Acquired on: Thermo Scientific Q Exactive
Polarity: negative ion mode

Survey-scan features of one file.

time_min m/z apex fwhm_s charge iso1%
16.99 78.959 1.4e6 3 - -
16.99 223.129 1.1e6 4 - -
16.99 305.196 6.3e5 6 - -
16.99 576.973 6.1e5 19 - -
16.99 592.946 1.9e5 3 - -
16.99 139.730 1.9e5 6 - -
16.99 566.924 1.8e5 2 - -
16.99 142.322 1.8e5 2 - -
16.99 280.985 1.7e5 2 - -
16.99 612.949 1.6e5 4 - -
17.00 222.915 1.4e6 2 - -
17.00 598.955 7.3e5 16 - -
17.00 222.890 5.1e5 7 - -
17.00 82.003 3.5e5 2 - -
17.00 299.006 2.3e5 4 - -
17.00 557.953 2.3e5 4 - -
17.00 262.875 2.1e5 5 - -
17.00 471.957 2.1e5 3 - -
17.00 122.025 1.9e5 2 - -
17.00 720.950 1.8e5 3 - -
17.00 570.962 1.6e5 2 - -
17.00 180.038 6.2e5 9 1 13
17.00 386.780 3.6e5 3 - -
17.00 221.031 3.0e5 4 - -
17.00 524.938 2.2e5 3 - -
17.01 106.041 7.3e5 1 - -
17.01 166.984 6.3e5 9 - -
17.01 223.149 6.0e5 9 - -
17.01 458.966 2.1e5 1 - -
17.01 696.933 2.0e5 5 - -
17.01 222.911 9.5e5 6 - -
17.01 304.849 5.4e5 3 - -
17.01 120.017 5.2e5 7 - -
17.01 562.972 2.1e5 3 - -
17.01 155.033 2.1e5 2 - -
17.01 505.472 1.9e5 3 - -
17.01 203.033 1.8e5 8 - -
17.02 197.049 8.8e5 11 - -
17.02 225.995 5.2e5 13 - -
17.02 387.271 4.7e5 4 - -
17.02 717.967 3.5e5 2 - -
17.02 99.037 3.0e5 7 - -
17.02 263.149 2.5e5 3 - -
17.02 101.061 2.4e5 1 - -
17.02 141.955 1.9e5 3 - -
17.02 345.221 1.8e5 2 - -
17.02 469.354 1.6e5 2 - -
17.02 329.988 5.3e5 17 - -
17.02 463.970 3.6e5 7 - -
17.02 524.967 3.1e5 3 - -
17.02 638.947 2.6e5 3 - -
17.02 614.930 2.2e5 2 - -
17.03 265.075 4.2e5 8 - -
17.03 412.967 3.1e5 10 - -
17.03 223.146 6.2e5 7 - -
17.03 82.003 4.3e5 2 - -
17.03 180.931 2.9e5 5 - -
17.03 262.876 2.6e5 5 - -
17.03 615.954 1.6e5 4 - -
17.04 144.024 3.8e5 5 - -
17.04 78.959 1.2e6 2 - -
17.05 156.998 4.2e5 9 - -
17.05 307.998 3.6e5 13 - -
17.05 279.990 2.0e5 2 - -
17.05 708.947 1.9e5 2 - -
17.05 430.983 1.9e5 3 - -
17.05 756.952 1.8e5 4 - -
17.05 845.962 1.7e5 5 - -
17.05 306.019 5.9e5 6 - -
17.05 494.970 4.6e5 11 - -
17.05 721.959 3.4e5 3 - -
17.05 183.014 3.1e5 16 - -
17.05 98.974 2.5e5 7 - -
17.05 595.491 2.1e5 3 - -
17.05 673.029 2.0e5 4 - -
17.05 292.003 1.9e5 9 - -
17.05 422.969 1.9e5 2 - -
17.05 648.927 1.7e5 2 - -
17.06 532.983 1.3e6 28 - -
17.06 122.022 8.0e5 26 - -
17.06 390.001 3.5e5 11 - -
17.06 201.020 2.8e5 9 - -
17.06 534.982 2.5e5 2 - -
17.06 606.999 2.3e5 3 - -
17.06 443.996 2.3e5 5 - -
17.06 386.731 1.9e5 5 - -
17.06 340.990 1.9e5 2 - -
17.06 552.928 1.8e5 3 - -
17.06 224.999 1.0e6 42 - -
17.06 658.976 9.6e5 38 - -
17.06 483.966 2.7e5 3 - -
17.06 606.942 2.3e5 2 - -
17.07 141.146 7.4e5 8 - -
17.07 386.943 4.4e5 5 - -
17.07 546.473 3.2e5 2 - -
17.07 261.979 2.7e5 2 - -
17.07 804.463 2.1e5 3 - -
17.07 520.974 2.1e5 2 - -
17.07 828.990 2.1e5 3 - -
17.07 840.971 1.7e5 3 - -
17.07 504.971 5.9e5 15 - -
17.07 198.976 4.8e5 20 - -
17.08 541.980 2.9e5 2 - -
17.08 616.998 2.3e5 3 - -
17.08 729.976 2.0e5 3 - -
17.09 142.321 2.2e5 4 - -
17.09 139.731 2.1e5 5 - -
17.09 78.959 1.2e6 5 - -
17.10 565.970 3.2e5 2 - -
17.10 141.235 1.9e5 2 - -
17.10 570.987 1.9e5 2 - -
17.10 800.967 1.7e5 3 - -
17.10 521.969 2.8e5 5 - -
17.11 89.024 1.3e6 26 - -
17.11 131.083 3.7e5 10 - -
17.11 181.087 3.0e5 23 - -
17.11 209.004 7.9e5 45 - -
17.11 100.010 6.0e5 17 - -
17.11 721.960 5.1e5 2 - -
17.11 386.733 3.3e5 3 - -
17.11 881.972 3.2e5 3 - -
17.11 505.473 3.1e5 2 - -
17.11 595.463 2.9e5 2 - -
17.11 480.968 2.8e5 2 - -
17.11 696.933 2.7e5 3 - -
17.11 720.949 2.6e5 2 - -
17.11 509.988 2.3e5 2 - -
17.11 869.991 2.2e5 4 - -
17.11 636.995 1.6e5 10 - -
17.12 561.975 5.0e5 3 - -
17.12 361.993 3.4e5 2 - -
17.12 424.982 2.7e5 2 - -
17.12 698.998 2.7e5 2 - -
17.12 82.003 4.7e5 2 - -
17.12 688.975 3.8e5 4 - -
17.12 647.972 3.5e5 5 - -
17.12 553.960 3.4e5 4 - -
17.12 639.956 3.3e5 4 - -
17.12 83.025 3.3e5 2 - -
17.12 626.944 2.4e5 4 - -
17.12 681.961 2.3e5 2 - -
17.12 811.950 2.1e5 3 - -
17.12 344.809 1.8e5 9 - -
17.13 602.977 3.1e5 3 - -
17.13 751.980 2.4e5 3 - -
17.13 636.463 2.4e5 2 - -
17.14 213.086 3.3e5 9 - -
17.14 451.988 3.1e5 4 - -
17.14 387.324 2.9e5 4 - -
17.14 614.960 1.9e5 5 - -
17.14 587.476 4.7e5 2 - -
17.14 606.943 4.1e5 2 - -
17.14 565.970 4.0e5 3 - -
17.14 283.961 3.0e5 1 - -
17.14 643.979 2.9e5 2 - -
17.15 304.818 6.8e5 7 - -
17.15 628.477 5.1e5 7 - -
17.15 389.006 3.9e5 11 - -
17.15 592.976 3.4e5 2 - -
17.15 677.465 2.7e5 7 - -
17.15 886.467 2.5e5 5 - -
17.15 411.992 9.4e5 46 - -
17.15 545.972 9.1e5 16 - -
17.15 740.978 7.5e5 20 - -
17.15 541.979 5.4e5 2 - -
17.15 803.964 4.4e5 2 - -
17.15 759.469 3.7e5 5 - -
17.15 829.491 2.9e5 3 - -
17.15 800.470 2.8e5 5 - -
17.15 729.975 2.4e5 4 - -
17.15 537.017 2.3e5 9 - -
17.16 756.981 2.7e5 2 - -
17.16 106.041 6.0e5 5 - -
17.16 751.972 3.1e5 3 - -
17.16 282.975 2.5e5 14 - -
17.17 78.959 1.1e6 12 - -
17.17 291.008 9.4e5 40 - -
17.17 747.488 4.0e5 3 - -
17.17 118.970 8.0e5 32 - -
17.17 223.150 7.0e5 4 - -
17.17 280.979 5.8e5 27 - -
17.17 305.231 5.5e5 4 - -
17.17 677.960 3.0e5 2 - -
17.17 845.963 2.7e5 2 - -
17.17 922.972 2.6e5 3 - -
17.17 203.033 2.2e5 4 - -
17.18 696.990 1.0e6 41 - -
17.18 554.490 4.8e5 3 - -
17.18 213.086 3.8e5 8 - -
17.18 636.018 3.3e5 2 - -
17.18 222.892 8.5e5 4 - -
17.18 115.040 5.9e5 31 - -
17.18 279.990 2.9e5 2 - -
17.18 542.967 2.6e5 3 - -
17.18 622.000 2.2e5 3 - -
17.18 364.978 2.0e5 8 - -
17.19 680.958 1.2e6 25 - -
17.19 614.986 1.1e6 26 - -
17.19 694.006 5.5e5 2 - -
17.19 822.981 5.1e5 13 - -
